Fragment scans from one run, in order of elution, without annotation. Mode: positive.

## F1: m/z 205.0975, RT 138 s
[84.0883, 6]
[90.0503, 7]
[91.0586, 55]
[92.0606, 4]
[103.0583, 5]
[105.0758, 6]
[115.0572, 100]
[116.0639, 15]
[117.0614, 58]
[118.0683, 94]
[119.0691, 10]
[127.0575, 4]
[128.0514, 6]
[130.0675, 45]
[131.0746, 12]
[132.0830, 35]
[133.0883, 6]
[135.0956, 6]
[138.9646, 5]
[140.0543, 8]
[142.0677, 28]
[143.0758, 66]
[144.0807, 26]
[145.0871, 5]
[146.0628, 21]
[174.9862, 7]
[177.1048, 4]

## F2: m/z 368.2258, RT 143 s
[84.0869, 12]
[95.0280, 7]
[95.0630, 12]
[97.0354, 9]
[110.0747, 100]
[128.0975, 7]
[129.1032, 18]
[130.0991, 9]
[136.0638, 14]
[136.0777, 12]
[145.0320, 6]
[146.0662, 10]
[161.0584, 8]
[164.1221, 40]
[168.1305, 9]
[170.0793, 6]
[178.1341, 9]
[190.0372, 7]
[190.0847, 6]
[191.0717, 8]
[191.1211, 6]
[204.9977, 6]
[209.1424, 39]
[210.1436, 8]
[222.1818, 8]
[227.0460, 6]
[244.0227, 7]
[246.1476, 7]
[254.1186, 7]
[258.9015, 6]
[264.1016, 7]
[280.0787, 8]
[289.1081, 8]
[304.1548, 8]
[349.1323, 6]
[353.1382, 7]

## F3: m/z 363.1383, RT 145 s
[84.0887, 7]
[86.0410, 8]
[107.0541, 6]
[111.0610, 8]
[113.0751, 10]
[120.0830, 20]
[126.0632, 6]
[130.0653, 6]
[130.0941, 12]
[132.0451, 7]
[132.0866, 12]
[136.0641, 6]
[138.0980, 9]
[147.0478, 9]
[148.0458, 18]
[150.0590, 31]
[162.0603, 7]
[174.0597, 12]
[176.0737, 20]
[177.0699, 10]
[179.0150, 8]
[190.0519, 7]
[203.0883, 8]
[205.0964, 12]
[215.0271, 6]
[219.0772, 7]
[229.1640, 6]
[231.0723, 16]
[232.1048, 15]
[260.1030, 51]
[261.1036, 8]
[262.0889, 6]
[278.1116, 36]
[279.1247, 7]
[304.0913, 100]
[305.0991, 12]

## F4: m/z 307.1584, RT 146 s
[84.0498, 11]
[84.0851, 10]
[87.1053, 9]
[95.0534, 6]
[100.0805, 31]
[110.0749, 31]
[120.0589, 8]
[120.0825, 10]
[129.1065, 18]
[132.1088, 6]
[133.1071, 6]
[136.0736, 8]
[137.1099, 100]
[138.1121, 15]
[152.0664, 7]
[155.1234, 11]
[156.0795, 36]
[158.1028, 11]
[176.0897, 7]
[178.0618, 7]
[201.1230, 9]
[220.1779, 13]
[221.1051, 7]
[221.1675, 42]
[222.0905, 7]
[222.1730, 10]
[222.1934, 9]
[245.1207, 10]
[246.2015, 6]
[249.1027, 20]
[262.1880, 46]
[264.2048, 69]
[265.2061, 26]
[266.1853, 26]
[267.1879, 10]
[287.0093, 6]

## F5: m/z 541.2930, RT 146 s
[116.0734, 22]
[128.0790, 5]
[131.0918, 5]
[139.0888, 21]
[141.0725, 5]
[165.1046, 26]
[166.1068, 12]
[177.0806, 5]
[180.1047, 6]
[181.1009, 12]
[182.0979, 5]
[183.0625, 7]
[183.1142, 27]
[201.1244, 13]
[209.0909, 12]
[210.0866, 5]
[211.1071, 8]
[212.1106, 10]
[213.1249, 100]
[214.1242, 10]
[215.1344, 5]
[227.1067, 6]
[230.1141, 7]
[246.1267, 5]
[268.1226, 5]
[284.1625, 7]
[311.1654, 8]
[312.1525, 8]
[313.1651, 6]
[323.1706, 11]
[329.1895, 27]
[344.6525, 5]
[364.1608, 5]
[426.2278, 6]
[441.2584, 5]
[480.4836, 6]

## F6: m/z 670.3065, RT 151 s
[88.0802, 6]
[138.0573, 9]
[138.0911, 9]
[182.0851, 10]
[186.0765, 10]
[213.1272, 10]
[215.0788, 7]
[219.1091, 6]
[221.0668, 6]
[246.1771, 8]
[281.1139, 16]
[289.1497, 13]
[299.1236, 100]
[313.1396, 11]
[317.2094, 7]
[331.1477, 41]
[332.1520, 11]
[340.0746, 6]
[377.0579, 6]
[386.1129, 6]
[386.1516, 10]
[390.2240, 6]
[407.1585, 6]
[412.1767, 6]
[418.1852, 17]
[419.1738, 7]
[448.1093, 7]
[463.1532, 6]
[490.0883, 7]
[498.1270, 7]
[575.1715, 6]
[592.2935, 9]
[593.2934, 7]
[659.3059, 6]
[668.2504, 8]
[668.3578, 8]

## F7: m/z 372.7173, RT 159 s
[86.1016, 72]
[105.0363, 10]
[128.0708, 10]
[128.0876, 12]
[130.0528, 13]
[130.0952, 18]
[132.0880, 9]
[141.1014, 11]
[145.0640, 16]
[147.0759, 16]
[147.1152, 22]
[155.0822, 10]
[158.0955, 10]
[170.0895, 9]
[171.1161, 9]
[175.1205, 54]
[187.1096, 10]
[188.0742, 17]
[194.0779, 21]
[198.0853, 19]
[199.1000, 9]
[199.1810, 100]
[200.1106, 15]
[200.1860, 20]
[206.0940, 9]
[216.1015, 9]
[226.1258, 13]
[227.1738, 19]
[231.1172, 9]
[240.1341, 13]
[252.0941, 9]
[269.1237, 24]
[286.1456, 22]
[287.1462, 14]
[292.1280, 9]
[319.1631, 9]

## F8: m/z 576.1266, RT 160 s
[105.0374, 16]
[136.0668, 4]
[147.0832, 4]
[180.0674, 5]
[192.0341, 5]
[199.1116, 4]
[208.0572, 4]
[210.0426, 28]
[218.0121, 10]
[228.0522, 32]
[236.0220, 17]
[254.0326, 100]
[255.0391, 7]
[256.0398, 6]
[272.0435, 34]
[273.0404, 6]
[309.0875, 7]
[327.0994, 17]
[345.1101, 19]
[371.0893, 9]
[397.0679, 24]
[398.0807, 5]
[415.0816, 37]
[416.0799, 9]

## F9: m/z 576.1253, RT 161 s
[105.0379, 6]
[129.1075, 6]
[136.0648, 5]
[147.1122, 4]
[169.0990, 5]
[174.0222, 7]
[178.0538, 4]
[180.0657, 6]
[192.0306, 11]
[210.0440, 33]
[215.1367, 6]
[218.0118, 7]
[226.1217, 4]
[228.0547, 39]
[228.0996, 5]
[229.0577, 4]
[233.0602, 4]
[236.0167, 11]
[251.0699, 4]
[254.0323, 100]
[255.0391, 9]
[256.0309, 4]
[272.0426, 30]
[273.0500, 8]
[309.0894, 5]
[327.1030, 9]
[345.1090, 21]
[346.1208, 4]
[353.0857, 6]
[358.0563, 7]
[371.0832, 4]
[397.0657, 14]
[415.0805, 33]
[416.0864, 5]

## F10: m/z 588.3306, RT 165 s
[86.1014, 15]
[129.1054, 8]
[130.0524, 23]
[144.0730, 10]
[147.0790, 100]
[148.0814, 9]
[156.0808, 8]
[184.0571, 12]
[187.1055, 8]
[198.0881, 22]
[199.1802, 97]
[200.1812, 13]
[201.0885, 27]
[213.1255, 8]
[216.0970, 14]
[218.1146, 80]
[219.1217, 9]
[227.1736, 54]
[240.1338, 14]
[241.1361, 9]
[258.1458, 15]
[269.1854, 9]
[272.1699, 18]
[284.1959, 17]
[301.1824, 9]
[305.1400, 8]
[311.1693, 19]
[312.1711, 8]
[326.1510, 14]
[329.1819, 12]
[344.1617, 13]
[345.1307, 8]
[362.1673, 17]
[424.2472, 12]
[442.2550, 9]
[588.3265, 15]

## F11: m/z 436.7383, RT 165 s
[102.0604, 40]
[110.0746, 28]
[116.0728, 21]
[129.1046, 22]
[137.0779, 24]
[143.0833, 27]
[147.1139, 77]
[150.0600, 24]
[155.0810, 33]
[156.0866, 22]
[158.0859, 21]
[170.0517, 25]
[173.0905, 54]
[173.1307, 76]
[181.0959, 45]
[199.1074, 21]
[201.0876, 62]
[201.1293, 33]
[202.1273, 31]
[209.0915, 21]
[224.1369, 22]
[227.1031, 35]
[228.1304, 31]
[231.0976, 43]
[242.0764, 21]
[243.1352, 29]
[244.1626, 38]
[251.1512, 23]
[276.1520, 40]
[297.0688, 23]
[324.1592, 21]
[336.0964, 21]
[373.2103, 100]
[398.1800, 23]
[421.2036, 36]
[434.1600, 22]

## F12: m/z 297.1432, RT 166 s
[83.0678, 5]
[84.0845, 5]
[86.1032, 4]
[87.1035, 5]
[88.0421, 4]
[91.0581, 11]
[96.0471, 5]
[97.0795, 5]
[103.0602, 22]
[107.0535, 7]
[118.0699, 7]
[119.0543, 14]
[120.0847, 100]
[121.0868, 10]
[129.1046, 7]
[130.0678, 5]
[133.0794, 6]
[135.0443, 5]
[136.0777, 14]
[145.9901, 5]
[149.1119, 9]
[158.0617, 5]
[158.0947, 6]
[163.1238, 5]
[165.0132, 4]
[167.1204, 5]
[175.1209, 14]
[176.0262, 5]
[178.1039, 5]
[191.1210, 16]
[197.0033, 5]
[204.0835, 5]
[208.0615, 7]
[220.1251, 5]
[232.0669, 5]
[278.0707, 4]

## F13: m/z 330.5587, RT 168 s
[162.0570, 100]
[163.0599, 10]
[164.0711, 5]
[208.0603, 31]
[209.0624, 5]
[236.0217, 4]
[238.0394, 12]
[246.0052, 12]
[254.0336, 12]
[256.0472, 14]
[264.0166, 14]
[282.0279, 49]
[283.0313, 5]
[300.0371, 27]

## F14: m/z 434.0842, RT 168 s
[162.0572, 35]
[163.0599, 4]
[208.0611, 81]
[209.0631, 9]
[230.0427, 100]
[282.0270, 26]
[283.0330, 4]
[300.0402, 12]

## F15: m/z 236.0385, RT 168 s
[84.0848, 6]
[116.0523, 6]
[119.0513, 6]
[122.0608, 4]
[134.0636, 6]
[144.0466, 8]
[146.0634, 8]
[162.0567, 100]
[163.0613, 12]
[164.0741, 23]
[199.9986, 7]
[202.0175, 8]
[218.0136, 6]
[220.0298, 6]
[228.0150, 5]
[228.0523, 4]

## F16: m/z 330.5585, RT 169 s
[162.0566, 100]
[163.0597, 12]
[208.0606, 25]
[238.0373, 12]
[246.0082, 10]
[254.0324, 11]
[256.0477, 21]
[264.0159, 12]
[282.0273, 55]
[283.0302, 7]
[300.0381, 20]

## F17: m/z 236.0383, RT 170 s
[116.0523, 4]
[134.0620, 7]
[136.0790, 8]
[144.0451, 17]
[146.0616, 5]
[162.0571, 100]
[163.0596, 11]
[164.0710, 12]
[192.0295, 6]
[199.9975, 6]
[202.0194, 9]
[208.0273, 6]
[208.0666, 5]
[210.0434, 11]
[217.9929, 8]
[220.0272, 14]
[228.0538, 10]

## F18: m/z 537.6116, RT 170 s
[162.0564, 24]
[190.0514, 15]
[208.0607, 100]
[209.0645, 9]
[282.0272, 10]
[453.0573, 42]
[454.0594, 8]
[471.0707, 19]
[472.0704, 7]

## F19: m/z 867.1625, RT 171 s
[208.0618, 10]
[453.0585, 100]
[454.0601, 24]
[455.0614, 5]
[471.0702, 34]
[472.0704, 10]

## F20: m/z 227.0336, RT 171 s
[116.0530, 8]
[134.0620, 18]
[144.0457, 27]
[162.0573, 100]
[163.0595, 14]
[184.0129, 6]
[192.0317, 7]
[210.0473, 12]
[218.0141, 5]
[220.0235, 6]

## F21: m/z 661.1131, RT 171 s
[129.1039, 4]
[147.1155, 6]
[162.0575, 37]
[184.0745, 6]
[190.0522, 13]
[204.0966, 5]
[208.0614, 37]
[213.1234, 4]
[214.1564, 4]
[217.0810, 6]
[246.0070, 12]
[264.0181, 15]
[267.1338, 4]
[282.0296, 73]
[283.0291, 15]
[300.0398, 19]
[453.0596, 100]
[454.0606, 30]
[455.0642, 10]
[471.0698, 29]
[472.0651, 11]

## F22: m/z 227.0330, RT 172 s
[79.0624, 4]
[116.0548, 11]
[117.0621, 5]
[131.0904, 5]
[134.0601, 12]
[136.0770, 6]
[144.0464, 23]
[146.0624, 7]
[148.0442, 7]
[162.0563, 100]
[162.1168, 7]
[163.0579, 9]
[174.0230, 5]
[174.9872, 9]
[184.0091, 5]
[192.0329, 4]
[199.9968, 5]
[202.0197, 7]
[210.0432, 10]
[211.0336, 5]
[220.0307, 10]
[224.0543, 5]

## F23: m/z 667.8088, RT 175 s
[97.0303, 8]
[109.1058, 7]
[136.0799, 12]
[180.0812, 7]
[184.0751, 100]
[185.0854, 7]
[234.1291, 8]
[238.1149, 7]
[247.1316, 16]
[257.1239, 7]
[264.1415, 7]
[279.1231, 9]
[284.1594, 7]
[289.1405, 12]
[291.1020, 8]
[297.1083, 7]
[299.1271, 12]
[323.1583, 7]
[331.1496, 10]
[359.1292, 8]
[372.1829, 11]
[376.1739, 18]
[377.1736, 12]
[382.1144, 8]
[386.1615, 15]
[418.1803, 51]
[431.2228, 7]
[462.1982, 8]
[496.2423, 7]
[516.2161, 8]
[540.2689, 7]
[560.1755, 8]
[583.1556, 7]
[622.0306, 14]
[664.3090, 8]
[666.2925, 10]

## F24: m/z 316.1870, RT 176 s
[84.0492, 6]
[86.1010, 7]
[130.0874, 4]
[132.0469, 4]
[151.0657, 4]
[159.1140, 10]
[173.1321, 4]
[175.1205, 7]
[231.0759, 23]
[233.1402, 6]
[257.1006, 5]
[259.1183, 29]
[277.1298, 100]
[284.1140, 15]
[302.1242, 31]

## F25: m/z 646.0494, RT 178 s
[104.1078, 8]
[120.0873, 5]
[154.0901, 5]
[162.0564, 12]
[177.1003, 6]
[178.0922, 6]
[180.0430, 5]
[181.0477, 6]
[184.0751, 100]
[185.0851, 8]
[186.0790, 10]
[247.1309, 8]
[281.1174, 14]
[289.1418, 20]
[299.1259, 38]
[324.1190, 6]
[331.1475, 15]
[338.0861, 12]
[356.1073, 5]
[358.1440, 5]
[369.1284, 6]
[374.1919, 6]
[376.1703, 17]
[377.1811, 7]
[383.1625, 6]
[386.1558, 7]
[409.1804, 6]
[418.1850, 23]
[419.1947, 6]
[452.1882, 6]
[454.1369, 5]
[457.1138, 6]
[643.3405, 6]
[644.0151, 9]
[644.3157, 6]
[644.3643, 5]

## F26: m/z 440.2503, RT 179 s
[86.1018, 11]
[100.0640, 6]
[107.0545, 27]
[110.0738, 12]
[112.1159, 12]
[116.0744, 8]
[136.0777, 13]
[147.0483, 15]
[151.0918, 6]
[157.1339, 7]
[162.0553, 7]
[177.0583, 7]
[187.0377, 9]
[190.0883, 8]
[201.0855, 7]
[203.1217, 18]
[204.1274, 7]
[205.1281, 7]
[206.1164, 10]
[229.1552, 8]
[236.0803, 7]
[244.0982, 8]
[245.1674, 8]
[246.1098, 49]
[247.1149, 7]
[253.0862, 25]
[254.1034, 7]
[255.1516, 7]
[282.0342, 7]
[352.1516, 100]
[353.1602, 16]
[369.1829, 45]
[370.1815, 21]
[423.2227, 28]
[424.2348, 9]
[440.2473, 20]

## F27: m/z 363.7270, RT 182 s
[84.0860, 18]
[86.1020, 19]
[120.0844, 6]
[129.0666, 9]
[129.1039, 17]
[130.0890, 14]
[131.1220, 24]
[132.0470, 10]
[136.0769, 6]
[141.1051, 27]
[147.1159, 9]
[162.0595, 7]
[166.0872, 10]
[169.0989, 16]
[172.1176, 9]
[186.1254, 13]
[187.1107, 7]
[188.0668, 10]
[197.1290, 17]
[204.1335, 37]
[205.1389, 8]
[208.0985, 14]
[214.1539, 12]
[225.1182, 9]
[226.1223, 6]
[227.0913, 6]
[242.1499, 22]
[244.1053, 8]
[244.1257, 12]
[244.1619, 9]
[275.1705, 31]
[276.1725, 6]
[330.1184, 40]
[331.1214, 7]
[348.1284, 100]
[349.1289, 13]

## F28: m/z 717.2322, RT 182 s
[83.0544, 7]
[86.0672, 8]
[136.0793, 8]
[147.0588, 8]
[147.0780, 11]
[175.1232, 10]
[177.0571, 7]
[184.0731, 16]
[188.1086, 8]
[215.1455, 13]
[221.0820, 10]
[222.0967, 7]
[224.0580, 8]
[224.1340, 8]
[244.1628, 15]
[287.1086, 8]
[301.1396, 12]
[305.1315, 8]
[315.1589, 11]
[329.1490, 8]
[331.1659, 8]
[357.1161, 7]
[370.0720, 16]
[370.1110, 100]
[371.1082, 23]
[374.1633, 11]
[389.2128, 7]
[425.2109, 9]
[427.1227, 8]
[432.2137, 12]
[474.2555, 8]
[483.1853, 7]
[487.2045, 13]
[522.2592, 8]
[607.1481, 7]
[629.2658, 7]

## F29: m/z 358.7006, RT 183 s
[84.0857, 8]
[86.1027, 7]
[102.0588, 6]
[110.0765, 9]
[120.0848, 21]
[121.0852, 8]
[129.1048, 26]
[130.0926, 18]
[136.0795, 9]
[147.1150, 34]
[157.1326, 6]
[162.0560, 7]
[167.0934, 6]
[173.0951, 7]
[181.0966, 18]
[184.0422, 7]
[186.0954, 7]
[197.1287, 6]
[199.1145, 8]
[200.1230, 6]
[209.0910, 8]
[217.1335, 56]
[218.1387, 7]
[226.1497, 9]
[229.1195, 7]
[231.0905, 6]
[239.1070, 9]
[244.1663, 100]
[245.1271, 23]
[245.1755, 11]
[246.1317, 10]
[249.1262, 7]
[258.1438, 7]
[277.1151, 12]
[355.1949, 11]
[356.1913, 6]

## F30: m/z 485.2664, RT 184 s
[86.1024, 22]
[101.0755, 13]
[107.0554, 8]
[110.0727, 13]
[120.0857, 10]
[125.0729, 9]
[129.0702, 20]
[129.1066, 18]
[132.1044, 9]
[135.0511, 10]
[137.0624, 9]
[143.1210, 10]
[147.1134, 9]
[156.0770, 16]
[157.0940, 15]
[157.1371, 10]
[158.0987, 10]
[162.0580, 10]
[167.0792, 11]
[173.1285, 16]
[185.0931, 10]
[185.1285, 27]
[195.0813, 8]
[211.1153, 9]
[212.1046, 12]
[215.1396, 100]
[216.1431, 17]
[223.0343, 9]
[228.1277, 10]
[229.1172, 8]
[240.1070, 15]
[257.1224, 13]
[272.1609, 8]
[279.0883, 8]
[280.1316, 9]
[302.1682, 13]

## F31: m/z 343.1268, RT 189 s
[130.0664, 5]
[144.0451, 7]
[162.0571, 100]
[163.0610, 18]
[164.0728, 13]
[165.0776, 4]
[184.0384, 43]
[185.0357, 5]
[199.0393, 7]
[200.0034, 10]
[213.0668, 20]
[218.0111, 9]
[236.0229, 32]
[254.0336, 50]
[255.0336, 6]
[258.0264, 4]
[269.0523, 8]
[343.1277, 59]

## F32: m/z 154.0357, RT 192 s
[77.0433, 5]
[80.9725, 6]
[91.0658, 8]
[104.0560, 5]
[111.0557, 5]
[118.0636, 8]
[120.0488, 6]
[128.0524, 60]
[129.0603, 100]
[130.0710, 16]
[132.0465, 53]
[133.0557, 11]
[145.0514, 5]
[146.0616, 53]

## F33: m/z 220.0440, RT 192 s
[91.0610, 7]
[118.0668, 11]
[128.0522, 25]
[130.0684, 6]
[132.0503, 9]
[133.0511, 5]
[134.0605, 4]
[144.0450, 6]
[146.0633, 100]
[147.0682, 18]
[163.0561, 4]
[172.9927, 5]
[184.0088, 27]
[186.0205, 7]
[202.0141, 13]
[205.0616, 4]

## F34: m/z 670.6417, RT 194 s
[116.0678, 6]
[130.0829, 5]
[136.0771, 11]
[166.0587, 5]
[184.0729, 100]
[185.0755, 12]
[195.1154, 6]
[202.0840, 5]
[211.1030, 6]
[220.1072, 5]
[239.1446, 6]
[244.1239, 5]
[244.1600, 5]
[246.1160, 6]
[247.1205, 8]
[260.1083, 9]
[271.1990, 7]
[279.1281, 5]
[280.1218, 5]
[281.1338, 7]
[289.1398, 15]
[292.1176, 5]
[299.1227, 21]
[331.1554, 5]
[343.1348, 8]
[384.1376, 5]
[386.1637, 8]
[388.1928, 5]
[418.1812, 33]
[419.1816, 9]
[420.1827, 6]
[425.2136, 5]
[436.1893, 13]
[439.2088, 5]
[507.1588, 6]
[670.6492, 8]

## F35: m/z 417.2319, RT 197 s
[86.1024, 55]
[110.0769, 31]
[113.0770, 21]
[116.0732, 32]
[120.0837, 60]
[136.0783, 18]
[143.1188, 82]
[147.1163, 28]
[157.1370, 59]
[158.0935, 49]
[159.0954, 25]
[163.0405, 20]
[171.1151, 100]
[172.0750, 35]
[172.1163, 29]
[173.1279, 22]
[175.1170, 66]
[183.1117, 26]
[185.0937, 18]
[185.1343, 27]
[186.1235, 25]
[196.1471, 19]
[201.1246, 24]
[228.1353, 43]
[231.0977, 30]
[232.1398, 31]
[247.1250, 20]
[272.1799, 19]
[285.1569, 21]
[303.0958, 19]
[317.1839, 24]
[319.1392, 26]
[356.1897, 20]
[362.1764, 26]
[415.1452, 37]
[415.2157, 29]

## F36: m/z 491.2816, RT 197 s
[86.1032, 10]
[104.0770, 4]
[136.0712, 5]
[155.0832, 6]
[155.1208, 6]
[182.0820, 8]
[185.1660, 20]
[215.1398, 5]
[226.1160, 5]
[233.1283, 6]
[265.0880, 7]
[279.1340, 100]
[280.1353, 11]
[302.1463, 5]

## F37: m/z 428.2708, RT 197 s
[86.1023, 43]
[120.0819, 15]
[129.1071, 19]
[136.0654, 100]
[147.1153, 16]
[149.0607, 12]
[157.1356, 72]
[171.1152, 15]
[173.0916, 15]
[175.1186, 44]
[177.0565, 23]
[185.1296, 25]
[185.1665, 13]
[186.0933, 13]
[186.1326, 11]
[199.1831, 18]
[201.1228, 11]
[214.1182, 16]
[215.1405, 24]
[217.1355, 12]
[218.1425, 11]
[229.0945, 15]
[229.1595, 14]
[245.1339, 12]
[249.1598, 13]
[261.1493, 12]
[271.1778, 23]
[285.1555, 28]
[316.1760, 11]
[327.1944, 15]
[356.1851, 12]
[379.0338, 16]
[384.2285, 13]
[385.2331, 12]
[397.0572, 13]
[426.2137, 15]

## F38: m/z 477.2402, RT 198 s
[104.0602, 7]
[110.0736, 7]
[120.0840, 8]
[121.0860, 5]
[128.0658, 5]
[129.0690, 6]
[129.1022, 5]
[136.0741, 17]
[147.0806, 7]
[147.1113, 5]
[148.0087, 8]
[157.1322, 5]
[166.0186, 5]
[167.0489, 6]
[167.0809, 5]
[171.1515, 5]
[172.0602, 5]
[175.1186, 7]
[187.1424, 5]
[200.1389, 5]
[201.0715, 5]
[201.1282, 8]
[222.0526, 4]
[228.0962, 4]
[229.1283, 5]
[231.0740, 4]
[232.1096, 8]
[249.1086, 49]
[250.1126, 9]
[251.1236, 100]
[252.1303, 5]
[262.1530, 5]
[303.1188, 5]
[323.0901, 9]
[336.0544, 5]
[351.0807, 7]

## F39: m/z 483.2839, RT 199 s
[185.0953, 7]
[213.0903, 6]
[251.1246, 16]
[252.1260, 6]
[253.1413, 100]
[254.1455, 11]
[296.1192, 5]

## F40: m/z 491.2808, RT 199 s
[86.1024, 12]
[100.0804, 8]
[107.0552, 12]
[120.0853, 14]
[129.1068, 9]
[130.0861, 15]
[136.0784, 14]
[137.0617, 9]
[144.0844, 8]
[147.1137, 10]
[148.1143, 9]
[155.1185, 36]
[164.0739, 21]
[175.1168, 9]
[177.1054, 9]
[182.0825, 42]
[182.1254, 10]
[184.0818, 10]
[185.1671, 19]
[203.0619, 10]
[205.0971, 10]
[208.1102, 9]
[215.1514, 11]
[229.2028, 11]
[233.0885, 9]
[244.1304, 11]
[250.1105, 8]
[251.0706, 24]
[265.0846, 46]
[266.1270, 8]
[279.1349, 100]
[280.1336, 11]
[305.1272, 18]
[327.1362, 10]
[386.2237, 10]
[476.2536, 14]

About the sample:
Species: Mus musculus
Mass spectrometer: maXis 4G
Time: time point 3
Treatment: glycocholic acid gavage
Material: feces
Extract: methanol-water (7:3)
Study: Bile acids gavage experiment
Tags: bile acids, mice
